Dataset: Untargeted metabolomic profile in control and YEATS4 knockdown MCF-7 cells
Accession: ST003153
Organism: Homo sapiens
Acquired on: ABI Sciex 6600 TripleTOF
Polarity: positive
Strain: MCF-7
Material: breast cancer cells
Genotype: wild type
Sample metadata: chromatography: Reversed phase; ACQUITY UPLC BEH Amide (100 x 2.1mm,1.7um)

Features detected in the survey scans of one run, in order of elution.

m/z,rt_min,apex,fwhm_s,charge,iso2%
486.242,6.71,1.4e3,4,-,-
132.069,6.72,6.3e3,4,-,-
112.054,6.72,5.9e3,4,-,-
362.093,6.72,4.6e3,3,-,-
304.071,6.72,4.2e3,6,-,-
338.079,6.72,4.1e3,3,-,-
307.092,6.72,4.0e3,12,-,-
292.114,6.72,3.4e3,6,-,-
288.076,6.72,2.8e3,4,-,-
403.208,6.72,2.5e3,5,-,-
550.150,6.72,2.2e3,4,-,-
336.102,6.72,1.5e3,7,-,-
286.060,6.72,1.4e3,11,-,-
100.078,6.72,1.3e3,12,-,-
521.121,6.73,7.8e3,4,1,10
470.163,6.73,6.0e3,13,1,-
391.198,6.73,5.7e3,4,1,-
289.060,6.73,5.5e3,33,-,-
452.062,6.73,4.7e3,4,-,-
272.098,6.73,3.2e3,13,-,-
587.144,6.73,2.5e3,4,-,-
113.002,6.73,2.1e3,6,-,-
83.012,6.73,2.0e3,7,-,-
439.237,6.73,1.5e3,4,-,-
172.971,6.73,1.4e3,4,-,-
430.247,6.74,1.3e4,5,1,-
370.068,6.74,1.2e4,4,-,-
857.483,6.74,2.8e3,4,2,-
556.294,6.74,2.6e3,4,2,-
410.008,6.74,1.9e3,4,-,-
418.221,6.74,1.7e3,4,-,-
492.211,6.74,1.5e3,4,-,-
192.039,6.74,1.4e3,12,-,-
531.158,6.74,1.3e3,3,-,-
695.165,6.75,7.0e3,3,1,17
282.130,6.75,5.9e3,4,-,-
694.157,6.75,5.3e3,4,-,-
431.090,6.75,5.2e3,3,-,-
458.241,6.75,4.4e3,3,1,-
191.073,6.75,3.2e3,3,-,-
977.175,6.75,3.0e3,7,1,-
174.093,6.75,2.2e3,3,-,-
425.218,6.75,1.7e3,5,-,-
386.034,6.75,1.6e3,8,-,-
347.580,6.75,1.5e3,4,-,-
993.142,6.75,1.3e3,6,-,-
433.220,6.77,5.8e3,3,-,-
915.213,6.77,3.2e3,5,1,-
119.038,6.77,2.5e3,12,-,-
798.180,6.77,2.0e3,3,1,-
826.072,6.78,1.1e4,3,1,-
97.031,6.78,7.5e3,4,-,-
1029.163,6.78,4.8e3,3,-,-
572.091,6.78,3.5e3,3,1,-
1050.085,6.78,2.6e3,4,-,-
741.159,6.78,2.1e3,5,-,-
920.178,6.78,2.0e3,3,-,-
274.980,6.78,1.9e3,5,-,-
653.170,6.78,1.7e3,3,-,-
648.066,6.78,1.6e3,5,-,-
82.067,6.78,1.5e3,3,-,-
612.125,6.78,1.4e3,3,-,-
203.475,6.78,1.3e3,4,-,-
646.066,6.79,1.2e4,6,-,-
363.203,6.79,1.1e4,4,1,-
325.055,6.79,1.0e4,4,1,-
127.042,6.79,8.3e3,4,-,-
427.009,6.79,8.1e3,3,-,-
98.062,6.79,7.8e3,4,-,-
109.031,6.79,6.2e3,4,-,-
1034.122,6.79,4.5e3,5,1,18
610.271,6.79,4.1e3,4,1,-
371.159,6.79,4.1e3,3,-,-
811.051,6.79,3.9e3,3,-,-
421.083,6.79,1.9e3,3,-,-
81.035,6.79,1.5e3,3,-,-
114.058,6.79,1.4e3,7,-,-
69.035,6.79,1.3e3,3,-,-
831.028,6.80,3.8e3,4,1,-
752.100,6.80,2.4e3,4,-,-
108.047,6.81,5.8e3,3,-,-
80.052,6.81,2.1e3,11,-,-
491.264,6.81,1.4e3,4,-,-
1068.161,6.82,5.4e3,3,1,-
137.069,6.82,3.5e3,13,-,-
80.976,6.82,3.3e3,7,-,-
551.171,6.82,3.2e3,5,1,-
339.155,6.82,2.6e3,4,-,-
652.076,6.82,2.5e3,4,-,-
252.120,6.82,2.5e3,4,-,-
488.254,6.83,3.8e3,3,1,-
380.138,6.83,2.4e3,4,1,-
858.836,6.83,2.0e3,3,3,-
825.425,6.83,2.0e3,6,1,-
846.139,6.83,2.0e3,3,-,-
291.077,6.83,1.9e3,6,-,-
527.302,6.83,1.3e3,3,-,-
747.368,6.84,2.8e3,3,1,-
347.021,6.84,2.8e3,6,-,-
288.074,6.84,2.6e3,5,-,-
471.251,6.84,2.6e3,3,-,-
544.257,6.84,2.3e3,3,-,-
248.106,6.84,2.2e3,9,-,-
251.007,6.84,1.8e3,5,-,-
755.884,6.84,1.8e3,3,-,-
720.330,6.84,1.5e3,3,-,-
286.672,6.84,1.4e3,6,-,-
1011.224,6.85,1.2e4,5,1,-
416.242,6.85,6.6e3,6,1,10
1006.706,6.85,4.9e3,3,-,-
724.112,6.85,4.2e3,5,1,17
702.097,6.85,3.8e3,5,1,18
1007.215,6.85,2.9e3,5,-,-
948.522,6.85,2.0e3,4,2,-
529.081,6.85,1.9e3,5,-,-
327.020,6.85,1.8e3,38,-,-
505.098,6.85,1.7e3,3,-,-
690.144,6.85,1.7e3,5,-,-
171.101,6.85,1.5e3,22,-,-
146.031,6.85,1.3e3,9,-,-
916.446,6.85,1.3e3,4,-,-
844.154,6.85,1.3e3,5,-,-
234.096,6.86,1.3e4,5,1,-
564.072,6.86,7.6e3,6,-,-
683.120,6.86,7.6e3,5,2,-
580.039,6.86,6.4e3,6,1,11
734.334,6.86,4.3e3,3,-,-
279.170,6.86,4.3e3,49,-,-
662.108,6.86,3.7e3,5,1,-
1014.691,6.86,3.7e3,3,2,-
675.634,6.86,3.4e3,4,2,-
444.108,6.86,2.8e3,5,-,-
195.010,6.86,2.6e3,6,-,-
517.284,6.86,2.4e3,5,-,-
659.872,6.86,2.3e3,5,2,-
619.283,6.86,2.3e3,3,-,-
645.331,6.86,2.2e3,3,2,-
323.116,6.86,2.1e3,7,-,-
1033.208,6.86,2.0e3,6,-,-
622.092,6.86,1.9e3,4,2,-
432.226,6.86,1.8e3,3,-,-
431.243,6.86,1.6e3,5,-,-
536.187,6.86,1.5e3,19,-,-
331.557,6.86,1.5e3,5,-,-
752.060,6.86,1.4e3,5,-,-
260.123,6.86,1.4e3,9,-,-
668.634,6.86,1.3e3,3,-,-
1026.186,6.86,1.2e3,4,-,-
336.153,6.87,1.3e4,5,1,-
768.122,6.87,6.0e3,7,1,20
133.065,6.87,3.4e3,6,-,-
307.092,6.87,3.0e3,9,-,-
347.180,6.87,2.6e3,4,-,-
858.147,6.87,2.1e3,5,-,-
365.151,6.87,1.8e3,9,1,-
767.125,6.87,1.8e3,6,-,-
492.216,6.87,1.7e3,5,-,-
546.224,6.87,1.7e3,5,-,-
359.173,6.87,1.6e3,4,-,-
531.156,6.87,1.5e3,6,-,-
487.273,6.87,1.3e3,3,-,-
801.481,6.88,6.9e3,4,1,-
357.069,6.88,2.9e3,3,-,-
185.083,6.88,2.7e3,19,-,-
384.561,6.88,2.3e3,8,-,-
401.243,6.88,1.9e3,4,-,-
182.064,6.88,1.9e3,3,-,-
386.036,6.88,1.6e3,6,-,-
554.144,6.88,1.5e3,4,-,-
266.098,6.88,1.4e3,8,-,-
358.137,6.89,5.5e3,5,-,-
83.062,6.89,3.8e3,8,-,-
218.158,6.89,3.7e3,5,-,-
397.180,6.89,3.5e3,23,1,-
317.207,6.89,2.9e3,7,-,-
404.229,6.89,2.6e3,5,-,-
456.226,6.89,2.5e3,4,-,-
953.005,6.89,2.3e3,3,-,-
561.326,6.89,2.0e3,7,-,-
452.062,6.89,1.8e3,12,-,-
1014.577,6.89,1.5e3,3,-,-
441.190,6.89,1.4e3,16,-,-
330.087,6.91,8.1e3,7,1,-
111.078,6.91,3.9e3,7,-,-
756.919,6.91,2.1e3,3,2,-
586.349,6.91,2.0e3,3,-,-
468.114,6.91,1.7e3,6,1,-
460.258,6.92,1.0e4,4,1,-
448.236,6.92,3.7e3,4,-,-
437.748,6.92,3.5e3,3,2,-
875.496,6.92,2.2e3,3,1,-
511.187,6.92,1.4e3,3,-,-
273.129,6.92,1.3e3,14,-,-
1010.180,6.93,1.7e3,4,-,-
347.039,6.94,9.8e3,7,-,-
97.031,6.94,6.6e3,7,-,-
875.191,6.94,6.2e3,3,1,-
649.106,6.94,5.3e3,5,1,-
988.196,6.94,3.8e3,4,1,-
227.074,6.94,2.4e3,8,-,-
140.006,6.94,2.1e3,52,-,-
342.082,6.94,1.4e3,3,-,-
394.107,6.94,1.2e3,3,-,-
213.024,6.95,1.3e4,8,-,-
216.022,6.95,1.1e4,3,-,-
290.032,6.95,9.2e3,3,-,-
536.101,6.95,7.4e3,3,-,-
194.039,6.95,7.1e3,3,-,-
180.094,6.95,7.1e3,3,-,-
519.148,6.95,6.1e3,3,1,-
558.085,6.95,4.7e3,3,-,-
619.099,6.95,3.9e3,3,-,-
214.055,6.95,2.7e3,3,-,-
445.079,6.95,2.7e3,3,-,-
90.057,6.95,2.3e3,3,-,-
268.114,6.95,1.9e3,14,-,-
671.089,6.95,1.9e3,6,-,-
821.142,6.95,1.6e3,3,3,-
390.214,6.95,1.3e3,6,-,-
303.189,6.95,1.2e3,12,-,-
112.054,6.96,1.2e4,3,-,-
538.136,6.96,6.7e3,3,1,-
511.118,6.96,6.6e3,3,-,-
274.102,6.96,6.2e3,3,1,-
315.071,6.96,5.4e3,4,-,-
378.086,6.96,4.2e3,3,-,-
360.075,6.96,3.4e3,3,-,-
637.164,6.96,2.7e3,3,-,-
535.114,6.96,1.7e3,3,-,-
502.272,6.96,1.6e3,3,-,-
287.098,6.97,9.9e3,3,-,-
158.050,6.97,7.1e3,3,-,-
269.087,6.97,5.6e3,2,-,-
516.156,6.97,4.5e3,3,-,-
292.113,6.97,4.1e3,4,-,-
314.097,6.97,2.4e3,3,-,-
857.723,6.97,2.3e3,3,2,-
778.130,6.97,2.2e3,3,-,-
241.091,6.97,2.0e3,3,-,-
458.148,6.97,1.9e3,3,-,-
857.471,6.97,1.8e3,3,2,-
196.080,6.97,1.4e3,28,-,-
380.091,6.97,1.4e3,3,-,-
983.027,6.97,1.3e3,3,2,-
800.112,6.97,1.3e3,3,-,-
589.068,6.99,1.2e4,3,-,-
567.087,6.99,1.2e4,3,-,-
420.179,6.99,8.6e3,3,1,-
729.075,6.99,5.9e3,4,1,-
809.047,6.99,3.9e3,3,-,-
605.036,6.99,3.3e3,3,-,-
535.246,6.99,2.3e3,3,-,-
546.227,6.99,2.3e3,4,-,-
913.121,6.99,2.2e3,3,-,-
616.071,6.99,2.1e3,4,-,-
252.118,6.99,1.6e3,8,-,-
292.995,6.99,1.3e3,3,-,-
244.142,6.99,1.3e3,3,-,-
345.085,7.00,1.2e4,9,-,-
310.101,7.00,8.7e3,9,-,-
138.059,7.00,3.7e3,8,-,-
459.190,7.00,3.3e3,3,-,-
961.526,7.00,3.1e3,3,1,-
855.459,7.00,1.6e3,4,1,-
611.051,7.00,1.6e3,5,-,-
471.201,7.00,1.6e3,9,-,-
487.281,7.01,1.3e4,8,1,4
306.088,7.01,7.9e3,9,-,-
303.599,7.01,4.7e3,3,-,-
144.070,7.01,2.5e3,6,-,-
515.219,7.01,2.5e3,3,-,-
507.300,7.01,2.2e3,5,2,-
363.095,7.01,2.1e3,8,-,-
128.074,7.01,1.7e3,41,-,-
468.111,7.01,1.3e3,16,-,-
590.144,7.02,1.2e4,6,1,13
186.083,7.02,6.3e3,6,1,-
606.116,7.02,2.9e3,7,1,-
339.110,7.03,6.0e3,4,-,-
508.192,7.03,4.3e3,6,1,-
342.180,7.03,2.8e3,5,-,-
661.869,7.03,2.7e3,4,-,-
160.065,7.03,2.3e3,4,-,-
661.613,7.03,2.2e3,4,-,-
423.055,7.03,1.5e3,4,-,-
329.019,7.03,1.3e3,5,-,-
416.231,7.04,6.0e3,5,1,-
313.076,7.04,4.3e3,3,-,-
589.310,7.04,3.9e3,4,-,-
238.047,7.04,3.4e3,5,-,-
662.113,7.04,3.0e3,4,-,-
881.816,7.04,2.6e3,4,3,-
377.067,7.04,1.6e3,9,-,-
193.035,7.04,1.3e3,4,-,-
564.324,7.06,5.8e3,4,2,-
275.181,7.06,5.2e3,5,1,-
361.093,7.06,4.0e3,10,1,-
1127.644,7.06,3.3e3,4,1,29
95.063,7.06,1.8e3,22,-,-
575.316,7.06,1.7e3,4,1,-
137.050,7.06,1.3e3,4,-,-
757.122,7.07,4.5e3,3,-,-
647.386,7.07,2.8e3,5,1,-
290.156,7.07,1.5e3,5,-,-
277.150,7.08,1.3e4,4,1,-
330.086,7.08,1.3e4,12,-,-
124.090,7.08,9.2e3,40,-,-
343.248,7.08,8.6e3,10,1,-
818.417,7.08,6.3e3,4,2,-
264.113,7.08,3.0e3,10,-,-
358.136,7.08,2.8e3,9,-,-
366.112,7.08,2.7e3,3,-,-
93.047,7.08,2.4e3,23,-,-
387.213,7.08,2.3e3,7,-,-
401.231,7.08,2.2e3,6,-,-
929.073,7.08,1.9e3,14,-,-
792.078,7.08,1.5e3,3,-,-
359.208,7.08,1.4e3,10,-,-
819.920,7.08,1.3e3,3,-,-
1184.577,7.08,1.3e3,3,3,-
98.978,7.10,5.3e3,10,-,-
1187.111,7.10,3.6e3,3,2,-
1198.106,7.10,3.3e3,3,2,-
400.246,7.10,3.0e3,7,-,-
1005.511,7.10,2.4e3,3,3,-
328.069,7.10,2.2e3,5,-,-
1103.649,7.10,2.0e3,3,-,-
1103.901,7.10,1.7e3,3,-,-
599.812,7.10,1.4e3,8,-,-
1104.149,7.10,1.3e3,3,-,-
545.327,7.10,1.3e3,7,-,-
134.031,7.11,8.7e3,14,1,-
302.075,7.11,7.7e3,7,1,-
175.125,7.11,6.3e3,24,-,-
324.059,7.11,5.6e3,4,-,-
586.260,7.11,5.2e3,3,-,-
374.229,7.11,2.6e3,7,-,-
420.178,7.11,2.4e3,4,-,-
88.024,7.11,1.4e3,12,-,-
160.047,7.11,1.4e3,25,-,-
793.470,7.12,4.5e3,3,3,-
1189.704,7.12,4.3e3,3,1,-
800.796,7.12,3.3e3,3,3,-
378.073,7.12,2.6e3,3,-,-
261.040,7.12,2.3e3,6,-,-
168.071,7.12,2.1e3,12,-,-
1191.211,7.12,2.0e3,3,-,-
431.194,7.12,1.9e3,6,-,-
928.570,7.12,1.6e3,10,1,-
461.213,7.12,1.6e3,6,-,-
266.052,7.12,1.3e3,6,-,-
245.066,7.14,1.0e4,8,-,-
692.355,7.14,3.9e3,3,2,-
651.399,7.14,1.9e3,4,2,-
604.330,7.14,1.8e3,4,-,-
280.105,7.14,1.6e3,34,-,-
244.175,7.14,1.6e3,10,-,-
661.146,7.14,1.5e3,11,1,-
989.206,7.14,1.4e3,6,-,-
315.184,7.14,1.4e3,8,-,-
934.433,7.14,1.3e3,3,-,-
435.134,7.14,1.3e3,3,-,-
761.930,7.15,2.2e3,3,2,-
331.090,7.15,1.6e3,6,-,-
618.309,7.15,1.3e3,3,-,-
527.178,7.16,4.4e3,7,1,-
522.224,7.16,2.5e3,7,-,-
727.355,7.16,2.3e3,3,-,-
349.196,7.16,1.9e3,4,-,-
708.136,7.16,1.4e3,3,-,-
272.182,7.18,7.0e3,11,1,-
560.301,7.18,6.3e3,6,1,-
246.190,7.18,4.2e3,9,-,-
822.396,7.18,3.4e3,3,1,-
319.174,7.18,3.0e3,5,-,-
576.251,7.18,2.8e3,3,-,-
280.655,7.18,1.6e3,6,-,-
448.233,7.18,1.3e3,5,-,-
1131.350,7.19,7.7e3,6,-,-
1134.490,7.19,6.7e3,6,1,15
1134.349,7.19,5.9e3,7,1,-
1133.494,7.19,4.9e3,5,-,-
1131.780,7.19,4.3e3,6,-,-
990.179,7.19,3.4e3,6,-,-
1137.631,7.19,3.4e3,6,-,-
1130.914,7.19,3.1e3,5,1,-
290.158,7.19,3.0e3,6,-,-
1137.203,7.19,2.9e3,4,1,-
603.240,7.19,2.9e3,3,-,-
1137.349,7.19,2.8e3,5,1,-
473.167,7.19,2.8e3,4,-,-
1131.918,7.19,2.6e3,6,-,-
1133.350,7.19,2.5e3,6,-,-
1151.600,7.19,2.4e3,4,1,-
1136.918,7.19,2.4e3,5,1,-
1136.775,7.19,2.4e3,4,-,-
554.269,7.19,2.2e3,4,-,-
661.354,7.19,2.0e3,7,-,-
880.162,7.19,1.8e3,6,-,-
1136.631,7.19,1.7e3,7,-,-
